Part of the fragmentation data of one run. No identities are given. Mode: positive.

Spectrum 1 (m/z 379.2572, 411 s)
strong (>30%): 379.258
medium (5-30%): 333.222 190.087 349.240 180.036 322.158 161.068 267.195 206.119 310.210 307.373 360.741 189.066 277.148 318.199 153.860 164.113 377.167 218.124 126.092 179.132 182.076 255.999
weak (<5%): 175.950 295.166 122.093 238.113 318.241 377.291 163.151 264.140 285.118 295.204 331.746 362.221 135.049

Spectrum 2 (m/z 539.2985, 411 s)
strong (>30%): 539.299 507.277
medium (5-30%): 421.238 435.258 434.245 164.131 422.248 479.244 248.924 392.203 405.207 417.198 165.119 237.134 164.105 516.386 393.205 435.464 492.589 527.226 170.088 280.153 494.266 495.297 508.278 317.170 338.316 386.362 477.223 376.661 285.165 507.506 520.304 536.330 421.199 436.248

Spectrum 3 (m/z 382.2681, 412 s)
strong (>30%): 382.271
medium (5-30%): 380.270 380.244 342.697 320.785 379.263 334.045 242.279 331.207 155.105 325.180 336.333 363.207 380.177 274.142 374.815 342.952 359.236 185.117 247.148 135.056 248.128
weak (<5%): 221.164 335.100 231.055 307.177 303.228 372.173 140.010 243.939 281.187 324.334 358.117 367.321 192.132 271.142

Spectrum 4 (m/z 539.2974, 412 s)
strong (>30%): 539.300
medium (5-30%): 507.271 435.253 164.105 436.261 421.237 508.272 422.247 257.128 255.154 475.088 444.375 498.499 537.351 437.264 205.034 469.415 487.375 436.374 447.258 131.003 237.178 433.242 216.956 377.965 463.310 472.347 463.279 423.314 166.107 268.166 497.280 310.050 399.115 476.242 507.549

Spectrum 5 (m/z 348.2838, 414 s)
strong (>30%): 348.288
medium (5-30%): 288.087 132.085 209.950 309.204 308.298 199.989 284.068 267.193 270.309 346.306 181.085
weak (<5%): 289.913 346.247

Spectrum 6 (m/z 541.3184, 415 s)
strong (>30%): 541.323
medium (5-30%): 539.295 435.255 405.236 191.059
weak (<5%): 213.038 397.155 413.863 122.054 298.862 497.286 528.153 539.092 165.087 528.267 349.164 494.542 496.219 402.742 406.220 498.483 172.064 192.133 220.946 307.911 133.977 286.108 296.849 506.234 166.088 180.144 361.201 371.226 488.283 224.909 492.243

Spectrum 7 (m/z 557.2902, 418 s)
strong (>30%): 555.340 440.314
medium (5-30%): 434.210 424.888 350.896 424.099 458.089 554.443 354.911 424.256 516.495 530.989 141.908 186.087 244.261 447.685 107.967 300.285 517.789 507.822 134.055 535.257 130.120 442.263 497.734 123.082 339.242 200.948 343.286 473.986 483.538 396.217 477.154 537.252 141.089 304.103

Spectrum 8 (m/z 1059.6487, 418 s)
strong (>30%): 541.323 542.327
medium (5-30%): 543.328 125.154 1002.460 405.251 226.965 1004.793 233.051 596.284 896.903 539.117 119.086 1056.512 223.147 356.923 514.245 741.381 563.196 1037.455 465.121 709.320 968.382 535.252 362.936 415.282 611.373 347.242 795.381

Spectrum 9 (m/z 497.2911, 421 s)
strong (>30%): 497.294 414.225 164.107 346.237
medium (5-30%): 347.241 494.561 387.264 409.241 186.088 410.252 415.228 455.312 223.129 226.951 441.238 495.564 381.196 443.787 332.192 135.124 150.091 422.225 372.222 388.262 230.927 370.079 416.224 166.124 190.092 492.550 262.273 317.131 362.926 147.113 213.158 495.229

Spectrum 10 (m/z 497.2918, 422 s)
strong (>30%): 497.296 414.225 346.236 164.107
medium (5-30%): 387.265 409.244 415.228 441.222 381.200 321.177 347.238 494.566 299.201 410.251 388.269 495.569 108.097 383.250 413.235 223.132 385.657 414.693 448.762 171.134 320.245 494.768 495.301 135.075 173.094 253.191 82.066 212.159 356.914 476.318 480.222 488.270

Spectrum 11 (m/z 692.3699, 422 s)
strong (>30%): 692.379
medium (5-30%): 547.269 580.292 579.301 616.417 605.340 474.232 546.259 561.244 284.153 562.259 459.243 506.268 488.300 605.275 492.897 583.303 659.801 180.131 545.268 548.266 606.281 297.175 319.110 530.268 689.459 574.437 668.333 285.163 408.223 107.969 424.369 486.855 535.136 573.256 173.107

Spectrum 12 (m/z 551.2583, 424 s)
strong (>30%): 551.265
medium (5-30%): 533.254
weak (<5%): 523.265 505.258 524.300 534.255 549.406 462.233 475.250 480.286 479.269 536.270 451.252 421.199 463.208 522.225 421.232 333.268 438.236 375.220 496.264 308.172 422.234 410.872 435.236 384.184 465.223 463.687 461.304 213.143 464.215 436.264 235.127 442.258 491.246 538.736

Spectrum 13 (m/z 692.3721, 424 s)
strong (>30%): 692.379 579.294
medium (5-30%): 580.293 547.272 605.274 546.264 606.329 507.270 545.248 575.271 288.920 358.253 296.123 506.260 660.369 520.266 591.293 661.358 688.325 347.200 572.735 604.468 381.160 603.309 606.274 520.279 217.106 292.902 293.178 472.218 571.640 594.432 505.254 578.290 329.237 434.868

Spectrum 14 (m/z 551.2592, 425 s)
strong (>30%): 551.264
medium (5-30%): 523.265 534.256 533.256 462.239 505.261 474.236 465.217 451.245
weak (<5%): 367.163 461.266 463.257 524.277 507.264 334.192 355.146 108.056 455.714 449.243 95.051 326.902 374.674 492.181 522.229 463.215 432.316 371.233 252.998 482.251 506.266 321.107 450.986 211.132 435.188 195.037 318.215

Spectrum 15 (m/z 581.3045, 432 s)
strong (>30%): 581.312
medium (5-30%): 553.281 421.237
weak (<5%): 495.270 554.283 494.269 493.260 509.283 422.244 508.278 435.248 555.293 480.243 393.209 408.227 507.276 537.242 476.252 496.282 524.242 465.228 479.243 423.236 437.260 572.608 579.738 552.266 436.258 428.235 177.115 360.140 400.151 539.074 353.132 281.135 536.271

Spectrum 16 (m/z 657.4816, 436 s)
strong (>30%): 657.491
medium (5-30%): 560.435 542.413 655.263 655.426 543.424 655.541 272.216 543.755 558.459 394.191 605.296 103.042 300.271 556.304 571.161 655.332 320.246 135.082 151.122 626.194 654.135 160.051 334.269 447.352 529.439 534.879 285.251 481.418 527.331 528.675 645.275 158.965 252.097 442.220 478.232

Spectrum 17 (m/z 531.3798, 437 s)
strong (>30%): 531.384
medium (5-30%): 312.221 437.799 277.146 375.310 105.067 425.197 238.071 122.099 486.153 466.860 412.387 487.800 249.139 382.176 436.356 515.323 529.453 319.260 365.160 434.359 500.378 511.464 463.206 491.106

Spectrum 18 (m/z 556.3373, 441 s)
strong (>30%): 556.344
medium (5-30%): 553.269 419.247 553.455 342.164 526.311 416.417 396.334 507.273 536.623 442.064 464.218 534.284 441.382 157.089 223.143 288.922 168.138 299.145 377.216 111.120 252.144 317.218 369.683 371.219 397.234 553.687 281.899 291.036 308.162 345.167 424.442 461.278 500.275 521.797 539.401

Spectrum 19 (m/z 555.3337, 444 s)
strong (>30%): 555.340
medium (5-30%): 552.268 553.273
weak (<5%): 223.130 486.862 553.320 164.110 165.074 361.243 553.369 419.254 432.333 465.221 521.273 523.255 383.374 442.721 552.779 228.156 269.109 420.254 534.274 220.937 396.218 156.177 292.195 374.219 186.088 375.842 377.866 398.225 422.870 495.476 497.280 195.134 481.212

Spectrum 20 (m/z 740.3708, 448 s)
strong (>30%): 740.380 593.311
medium (5-30%): 547.263 374.241 546.258 696.351 288.922 573.242 634.284 621.291 250.104 619.290 638.751 737.150 594.316 654.334 595.846 220.169 362.224 262.931 518.250 737.439 311.300 561.399 591.314 737.522 299.254 314.270 501.381 545.325 420.876 680.794 226.952 284.153 313.276 311.265

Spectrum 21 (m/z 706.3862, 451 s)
strong (>30%): 706.397
medium (5-30%): 593.310 547.269 546.264 398.228 573.250 472.238 530.263 594.320 226.951 442.698 660.344 574.254 619.187 704.361 174.091 546.916 696.738 412.207 593.412 474.243 277.084 298.244 502.273 605.331 60.038 482.336 633.361 319.225 550.814 561.249 362.920 476.251 481.292 569.125 631.497

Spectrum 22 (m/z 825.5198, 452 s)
strong (>30%): 497.309 569.295
medium (5-30%): 165.131 570.296 822.506 475.325 195.135 226.954 665.484 805.381 823.532 135.055 498.306 241.072 529.267 816.498 409.158 723.793 351.209 273.186 679.799 739.476 692.260 723.579 563.278 667.338 573.377 622.836 369.188 761.377 217.163 239.240 374.233 664.268 164.107 562.258

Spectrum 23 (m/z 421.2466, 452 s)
strong (>30%): 421.251 367.177
medium (5-30%): 368.178 350.886 251.093 127.041 363.217 156.044 340.729 267.087 400.172 235.134 215.176 224.075 284.124 419.240 139.055 273.170 419.283 109.026 275.200 325.233 269.104 287.124 400.336 219.099 251.246 270.103 371.179 148.121 256.059 261.256 293.047 133.090 209.088 275.044

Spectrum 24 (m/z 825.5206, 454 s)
strong (>30%): 825.532
medium (5-30%): 497.307 569.293
weak (<5%): 498.307 351.215 374.226 823.508 822.512 823.017 821.497 663.475 822.446 226.952 823.434 542.013 313.275 658.459 239.246 257.155 381.232 441.338 823.654 284.125 298.178 784.549 570.303 700.377 749.340 297.152 500.310 726.251 367.178 596.177 455.695 518.269 499.160

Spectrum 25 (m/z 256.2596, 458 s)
strong (>30%): 184.980 237.099 205.018 118.866 228.183 223.137 241.148 60.986 105.073 230.062 133.101 142.121 210.892 117.092 218.125 161.004 201.199 233.057 238.228 239.264 231.056

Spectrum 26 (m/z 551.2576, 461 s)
strong (>30%): 551.266
medium (5-30%): 533.256 534.257
weak (<5%): 463.214 523.265 462.239 495.282 524.279 421.235 461.226 449.230 493.219 477.254 535.253 461.260 460.225 536.242 435.216 446.207 464.214 478.269 476.260 494.259 505.270 450.236 478.227 479.239 452.247 433.233 431.181 436.218 519.229 548.327 518.236 548.378 285.954

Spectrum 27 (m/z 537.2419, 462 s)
strong (>30%): 537.249
medium (5-30%): 509.259 449.198 481.260 437.234 421.205 409.244 508.211 436.224 435.182 510.259 436.183
weak (<5%): 465.272 408.222 452.252 407.187 422.210 437.284 423.182 463.201 291.193 438.238 535.412 535.326 529.248 391.372 495.131 483.282 533.822 443.200 443.879 534.852 480.227 492.210 211.205 330.844

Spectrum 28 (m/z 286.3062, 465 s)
strong (>30%): 286.309
medium (5-30%): 220.933 284.293 284.326 276.166 155.150 268.298 225.964 256.144 99.948
weak (<5%): 95.082 165.122 123.112 219.104 193.911 90.903 113.060 175.105 183.064 159.988 144.111 266.232

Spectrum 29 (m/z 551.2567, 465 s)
strong (>30%): 549.247 551.260
medium (5-30%): 522.258 521.255 433.203 523.261 533.245 460.230 493.253 463.209 435.218 534.253 448.226 476.253 548.435 464.207 451.258 192.089 395.294 422.240 365.419 480.850 537.283 534.321 297.251 505.235 232.874 475.229 528.281 433.157 476.221 539.878 421.240 423.271 467.264 518.234

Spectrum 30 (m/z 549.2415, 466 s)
strong (>30%): 521.254 522.255 420.231 494.267 433.199 493.255 421.234 533.251 449.223 523.265
medium (5-30%): 434.204 492.206 503.246 475.208 464.215 420.193 447.230 547.396 534.256 456.803 532.272 546.348 334.188 490.144 449.263 386.251 442.253 462.198 141.134 275.205 483.318 277.222 142.936 225.139 295.235 347.894

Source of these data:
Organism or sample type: Cyanobacteria
Mass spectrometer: maXis
Preparation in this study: Cyanobacterial extracts fractionated in 96-well plates, analyzed by LC-ESI-qToF MS/MS on a maXis instrument.
Sample: method: LC-ESI-qToF MS/MS, maXis
Data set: Cyanobacteria
